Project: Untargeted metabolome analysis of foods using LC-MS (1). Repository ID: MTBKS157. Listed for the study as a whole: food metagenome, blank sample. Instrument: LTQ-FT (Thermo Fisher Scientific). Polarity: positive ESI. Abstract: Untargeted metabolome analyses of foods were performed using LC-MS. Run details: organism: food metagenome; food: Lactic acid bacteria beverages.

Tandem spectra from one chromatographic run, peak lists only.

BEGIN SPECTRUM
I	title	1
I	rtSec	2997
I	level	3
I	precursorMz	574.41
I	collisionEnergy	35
Mass	Relative intensity
546.516	10000
364.403	5327
461.203	4587
251.190	3320
505.350	1848
432.381	1840
556.547	1366
324.363	1213
529.314	1074
489.411	531
477.572	516
346.383	464
319.275	426
340.969	277
557.692	274
235.195	274
528.533	247
291.349	228
348.411	228
374.236	186
433.504	165
238.060	164
547.694	120
443.219	111
323.477	110
336.216	101
END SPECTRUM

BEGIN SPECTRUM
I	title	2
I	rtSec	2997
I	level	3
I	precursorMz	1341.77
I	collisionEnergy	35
Mass	Relative intensity
1292.756	10000
1288.781	4016
1249.088	3735
1094.800	3472
1136.278	2671
1246.557	2035
1242.983	1744
1004.070	1548
1210.099	1406
1325.613	780
445.313	326
END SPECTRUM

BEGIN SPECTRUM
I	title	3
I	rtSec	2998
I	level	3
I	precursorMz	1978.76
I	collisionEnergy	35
Mass	Relative intensity
1883.654	10000
1943.564	7090
1887.496	5308
1949.462	4539
1959.124	4490
1955.915	3069
1885.157	2479
1918.980	2108
1872.285	1803
1971.744	1725
1961.933	1575
1970.568	1552
1966.405	1105
1926.492	1061
1914.802	1032
1907.020	1001
1938.748	911
1908.879	750
1930.209	707
1921.803	651
1932.099	566
1837.716	557
1964.990	525
1915.452	485
1871.536	471
1934.766	452
1975.250	446
1920.031	431
END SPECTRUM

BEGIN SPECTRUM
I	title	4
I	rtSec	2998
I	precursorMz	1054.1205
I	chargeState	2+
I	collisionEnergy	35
Mass	Relative intensity
995.820	10000
939.311	8877
1151.763	5400
1968.671	5337
1460.922	4241
1997.007	3623
1094.796	3159
1666.998	2954
956.562	2496
1972.845	2456
1462.078	2401
1264.849	2202
1668.173	2102
898.692	1859
1998.777	1814
1152.940	1750
1365.816	1711
1013.498	1692
1981.754	1589
1993.911	1571
1892.213	1443
940.921	1415
843.447	1411
1990.623	1229
647.334	1201
987.385	1155
1945.689	1103
1930.262	1057
END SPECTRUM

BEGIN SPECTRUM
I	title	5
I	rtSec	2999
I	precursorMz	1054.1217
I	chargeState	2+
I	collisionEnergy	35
Mass	Relative intensity
995.682	10000
939.151	7817
1151.791	7598
1461.018	6567
1991.119	6558
956.516	5342
1667.035	4255
1996.589	3970
1365.910	3223
1994.973	2795
1980.498	2764
1970.754	2639
1264.798	2389
1094.757	2217
1944.368	2118
1013.677	2101
898.561	2012
1987.372	1801
1976.385	1642
941.108	1581
843.411	1476
1934.346	1471
1209.523	1470
647.428	1349
1955.388	1310
1992.086	1310
1861.617	1272
1864.027	1256
END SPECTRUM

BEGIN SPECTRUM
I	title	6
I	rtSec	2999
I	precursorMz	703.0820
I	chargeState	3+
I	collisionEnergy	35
Mass	Relative intensity
664.173	10000
939.202	9390
995.722	5679
1979.425	2917
833.961	1641
626.408	1538
1996.243	1279
1997.668	871
1894.235	687
665.143	659
1994.963	631
1762.104	551
1926.590	479
1959.809	470
834.621	398
1972.078	352
1968.869	320
1977.508	279
576.382	274
1989.058	250
1984.581	242
588.750	233
996.791	223
1990.795	216
941.242	215
683.383	210
1940.648	209
1916.191	199
END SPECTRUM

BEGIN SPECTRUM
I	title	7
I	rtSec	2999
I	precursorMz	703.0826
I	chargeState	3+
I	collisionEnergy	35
Mass	Relative intensity
664.065	10000
939.060	8921
995.571	4138
833.998	1877
1981.031	1874
626.262	1598
1999.734	1472
1862.200	866
1991.592	860
1981.976	812
1876.453	795
1941.117	707
588.680	701
1997.649	677
1984.649	431
1995.309	395
1989.963	383
654.798	349
1883.379	346
1993.639	329
1962.622	311
1971.010	310
1985.651	308
1988.342	307
1980.366	291
548.134	277
1965.689	266
441.262	261
END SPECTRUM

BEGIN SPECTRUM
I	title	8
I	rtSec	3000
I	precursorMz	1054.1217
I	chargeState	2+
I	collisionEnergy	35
Mass	Relative intensity
939.619	10000
996.012	8711
996.622	6445
1461.954	5981
1151.791	4375
1667.948	4202
1460.926	3618
1152.792	3560
1962.317	3301
1933.600	3203
957.552	3103
1926.064	3071
1367.034	2749
899.688	2345
1901.106	2310
956.455	2205
1946.693	2180
1265.772	2119
1997.879	2079
1013.555	1993
1095.812	1968
1094.741	1932
898.606	1880
1462.894	1849
742.559	1731
1153.790	1561
648.395	1536
1209.902	1486
END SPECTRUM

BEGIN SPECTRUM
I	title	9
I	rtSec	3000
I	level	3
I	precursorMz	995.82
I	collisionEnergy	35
Mass	Relative intensity
939.277	10000
981.765	8398
973.394	7544
931.127	6455
784.458	4487
832.743	4487
719.684	3523
842.292	3511
917.345	3223
914.293	3147
881.773	2908
905.754	2559
921.640	2451
897.937	2430
867.177	2416
891.069	2329
907.903	2319
864.690	2145
957.656	2141
675.071	2081
974.214	2004
728.980	1973
546.338	1918
883.652	1868
948.008	1802
700.086	1788
740.636	1663
625.735	1600
END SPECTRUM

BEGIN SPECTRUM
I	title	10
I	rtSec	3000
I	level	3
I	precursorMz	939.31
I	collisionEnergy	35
Mass	Relative intensity
841.233	10000
882.644	5234
857.677	4011
711.726	3638
788.872	3477
925.083	2974
776.764	2573
825.916	2500
512.263	2306
366.989	2305
916.188	2189
842.905	2152
647.275	2012
715.573	1963
848.756	1898
830.239	1882
824.524	1835
911.296	1826
521.637	1824
736.801	1736
720.556	1735
728.066	1715
672.434	1694
831.252	1670
819.103	1663
728.997	1622
324.108	1605
901.534	1603
END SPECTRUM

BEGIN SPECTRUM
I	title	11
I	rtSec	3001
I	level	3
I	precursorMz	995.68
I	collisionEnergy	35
Mass	Relative intensity
981.554	10000
672.457	5562
729.216	5049
840.891	4185
771.977	3560
826.024	3484
845.039	3098
939.126	3059
792.132	2925
924.967	2842
882.655	2749
793.432	2556
897.346	2455
810.763	2277
833.524	2267
683.876	2245
866.450	1852
522.464	1561
930.567	1523
977.743	1489
546.008	1453
711.651	1404
992.811	1351
499.183	1313
673.299	1193
921.411	1180
785.511	1159
426.447	1120
END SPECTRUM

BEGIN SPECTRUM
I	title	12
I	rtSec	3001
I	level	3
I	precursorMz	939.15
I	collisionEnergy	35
Mass	Relative intensity
925.237	10000
921.705	8296
889.367	7812
841.170	5967
874.370	4797
917.348	3606
875.137	3452
796.612	3306
663.471	3135
843.841	2832
728.642	2507
776.000	2473
912.919	2269
860.721	2096
518.558	1885
900.678	1838
784.679	1381
788.686	1271
817.779	1207
828.665	1102
901.283	1052
801.183	959
622.796	952
617.658	912
737.380	898
437.242	877
743.339	861
730.684	857
END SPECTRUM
